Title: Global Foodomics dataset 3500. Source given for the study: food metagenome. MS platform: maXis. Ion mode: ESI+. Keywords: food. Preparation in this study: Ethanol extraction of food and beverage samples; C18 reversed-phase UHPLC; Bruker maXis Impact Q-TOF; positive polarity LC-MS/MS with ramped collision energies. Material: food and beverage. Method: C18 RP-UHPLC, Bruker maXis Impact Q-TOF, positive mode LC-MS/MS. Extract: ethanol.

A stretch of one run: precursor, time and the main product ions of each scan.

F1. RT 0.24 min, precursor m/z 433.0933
Peak m/z  Rel. Int.
===================
367.1107  0.026
366.1100  0.139
365.1058  1.000
267.0441  0.023
204.0565  0.043
203.0525  0.602
185.0420  0.231

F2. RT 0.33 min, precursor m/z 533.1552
Peak m/z  Rel. Int.
===================
362.0981  0.199
281.0707  0.758
279.0384  0.281
272.0653  0.252
261.0276  0.173
249.0277  0.156
209.0478  0.266
200.0444  1.000
191.0377  0.562
182.0332  0.161

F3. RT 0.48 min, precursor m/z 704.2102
Peak m/z  Rel. Int.
===================
366.1093  0.086
365.1049  1.000
362.0980  0.185
281.0702  0.244
272.0665  0.047
209.0490  0.036
203.0521  0.097
200.0451  0.055
185.0425  0.041
145.0488  0.033

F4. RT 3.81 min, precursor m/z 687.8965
Peak m/z  Rel. Int.
===================
552.3723  0.171
551.3679  0.488
523.3777  0.147
359.1746  0.143
358.1714  1.000
341.1490  0.232
261.1209  0.158
239.1534  0.133
226.1183  0.500
198.1250  0.150

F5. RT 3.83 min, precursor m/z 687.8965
Peak m/z  Rel. Int.
===================
552.3690  0.320
551.3627  0.373
523.3675  0.195
467.2584  0.145
359.1706  0.153
358.1730  1.000
341.1444  0.342
261.1170  0.171
244.0922  0.183
226.1188  0.798

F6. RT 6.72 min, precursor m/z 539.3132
Peak m/z  Rel. Int.
===================
539.3143  0.091
484.2534  0.105
483.2473  0.615
359.2562  0.072
338.2777  0.169
337.2741  0.858
240.0991  0.143
146.9814  1.000
104.1071  0.141
86.0978   0.109

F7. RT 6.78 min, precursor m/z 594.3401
Peak m/z  Rel. Int.
===================
576.3301  0.127
559.3166  0.057
558.3225  0.141
338.2784  0.217
337.2733  1.000
314.0987  0.057
222.0518  0.078
160.0957  0.091
142.0840  0.177
124.0769  0.192

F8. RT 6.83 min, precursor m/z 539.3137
Peak m/z  Rel. Int.
===================
539.3144  0.054
502.3294  0.093
484.2515  0.167
483.2481  1.000
473.1970  0.081
337.2736  0.163
337.2052  0.057
184.0732  0.101
146.9815  0.179
104.1077  0.391

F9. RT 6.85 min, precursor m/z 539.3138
Peak m/z  Rel. Int.
===================
539.3132  0.111
537.3038  0.340
502.3298  0.122
484.2542  0.181
483.2484  1.000
473.1979  0.106
337.2732  0.172
184.0740  0.189
146.9817  0.211
104.1080  0.523

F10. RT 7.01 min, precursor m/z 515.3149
Peak m/z  Rel. Int.
===================
515.3139  0.045
478.3302  0.095
460.2529  0.159
459.2491  1.000
314.2787  0.042
313.2746  0.242
184.0733  0.047
146.9823  0.155
104.1077  0.349
86.0978   0.045

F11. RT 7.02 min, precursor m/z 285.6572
Peak m/z  Rel. Int.
===================
216.9808  0.217
198.9693  0.189
184.0730  1.000
180.9572  0.235
162.9467  0.217
154.9416  0.195
136.9318  0.245
131.0022  0.182
112.9910  0.211
104.1088  0.394

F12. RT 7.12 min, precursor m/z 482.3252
Peak m/z  Rel. Int.
===================
340.2923  0.246
339.2900  1.000
314.2765  0.043
313.2715  0.141
309.3032  0.034
308.2939  0.186
266.2518  0.025
265.2532  0.041
135.1188  0.023
111.1182  0.026

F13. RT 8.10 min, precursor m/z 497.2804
Peak m/z  Rel. Int.
===================
497.2779  1.000
442.2179  0.108
441.2184  0.244
184.0761  0.095

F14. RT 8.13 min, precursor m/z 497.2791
Peak m/z  Rel. Int.
===================
497.2804  1.000
442.2180  0.056
441.2129  0.208
184.0731  0.094
104.1119  0.074

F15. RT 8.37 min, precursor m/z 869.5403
Peak m/z  Rel. Int.
===================
869.5417  0.328
867.5128  0.094
866.5103  0.201
710.6639  0.070
692.6570  0.134
645.5400  0.093
644.5290  0.402
643.5295  1.000
605.3028  0.111
379.2816  0.137

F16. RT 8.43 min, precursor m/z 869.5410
Peak m/z  Rel. Int.
===================
869.5444  0.273
866.5157  0.076
710.6669  0.129
692.6542  0.163
645.5345  0.098
644.5323  0.386
643.5273  1.000
605.2990  0.138
379.2834  0.130
280.2617  0.067

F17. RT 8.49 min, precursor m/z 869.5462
Peak m/z  Rel. Int.
===================
869.5381  0.316
867.5257  0.088
866.5209  0.163
710.6619  0.157
693.6588  0.121
692.6569  0.250
644.5317  0.537
643.5266  1.000
605.2932  0.163
379.2819  0.151

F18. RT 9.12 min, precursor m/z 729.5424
Peak m/z  Rel. Int.
===================
605.5413  0.056
604.5399  0.239
603.5345  0.584
602.5257  0.051
601.5183  0.130
339.2888  0.085
265.2518  0.080
247.2445  0.039
184.0730  1.000
135.1171  0.050

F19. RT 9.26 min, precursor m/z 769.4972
Peak m/z  Rel. Int.
===================
769.4998  0.341
598.4897  0.068
597.4849  0.119
576.5051  0.074
575.5032  0.202
196.0051  0.050
195.0035  1.000
185.0744  0.062
184.0733  0.661
146.9853  0.047

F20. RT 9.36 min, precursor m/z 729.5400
Peak m/z  Rel. Int.
===================
605.5439  0.088
604.5385  0.468
603.5363  0.986
602.5204  0.089
601.5226  0.199
339.2912  0.089
265.2528  0.164
185.0759  0.053
184.0729  1.000
183.0395  0.066

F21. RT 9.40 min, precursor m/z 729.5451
Peak m/z  Rel. Int.
===================
605.5374  0.103
604.5392  0.439
603.5338  1.000
602.5192  0.129
601.5197  0.334
339.2903  0.146
265.2518  0.184
184.0733  0.932
183.0420  0.123
121.1006  0.085

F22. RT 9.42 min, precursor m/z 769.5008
Peak m/z  Rel. Int.
===================
769.4991  0.240
641.5151  0.085
629.5551  0.180
597.4955  0.110
576.5098  0.102
575.4962  0.159
195.0032  1.000
185.0747  0.083
184.0730  0.758
164.0080  0.099

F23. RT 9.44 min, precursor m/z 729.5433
Peak m/z  Rel. Int.
===================
605.5410  0.091
604.5401  0.404
603.5341  1.000
602.5216  0.153
601.5198  0.335
339.2912  0.138
265.2557  0.110
184.0734  0.479
183.0428  0.117
135.1172  0.076

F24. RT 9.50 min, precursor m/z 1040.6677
Peak m/z  Rel. Int.
===================
556.5217  0.050
555.5173  0.380
554.5156  1.000
538.5110  0.063
537.5060  0.326
536.5028  0.944
518.4921  0.046
282.2783  0.073
272.2594  0.062
247.2446  0.038

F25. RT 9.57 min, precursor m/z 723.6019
Peak m/z  Rel. Int.
===================
723.6019  1.000
720.4633  0.006
601.5203  0.015
599.5027  0.008
598.4973  0.006
597.4902  0.010
577.5162  0.005
148.9987  0.013

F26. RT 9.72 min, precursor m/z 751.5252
Peak m/z  Rel. Int.
===================
751.5240  0.558
749.5085  0.122
626.5208  0.164
625.5181  0.446
623.4985  0.093
604.5421  0.119
603.5343  0.193
576.5071  0.315
184.0731  1.000
148.9974  0.748

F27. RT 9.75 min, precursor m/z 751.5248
Peak m/z  Rel. Int.
===================
751.5251  0.808
626.5208  0.231
625.5175  0.614
604.5356  0.149
603.5330  0.336
577.5089  0.109
576.5066  0.390
469.2710  0.186
184.0728  1.000
148.9974  0.973

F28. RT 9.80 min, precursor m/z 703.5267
Peak m/z  Rel. Int.
===================
579.5284  0.107
578.5237  0.401
577.5182  1.000
540.5012  0.113
523.4924  0.133
522.4889  0.382
313.2726  0.075
282.2787  0.094
239.2355  0.104
183.0414  0.081

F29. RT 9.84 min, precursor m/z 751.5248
Peak m/z  Rel. Int.
===================
751.5250  0.858
627.5291  0.069
626.5203  0.257
625.5169  0.564
604.5383  0.164
603.5378  0.316
576.5046  0.126
469.2690  0.141
184.0737  0.532
148.9979  1.000

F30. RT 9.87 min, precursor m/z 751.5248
Peak m/z  Rel. Int.
===================
751.5264  0.918
626.5213  0.259
625.5162  0.583
604.5393  0.143
603.5331  0.314
576.5092  0.108
469.2681  0.140
265.2541  0.067
184.0741  0.359
148.9978  1.000
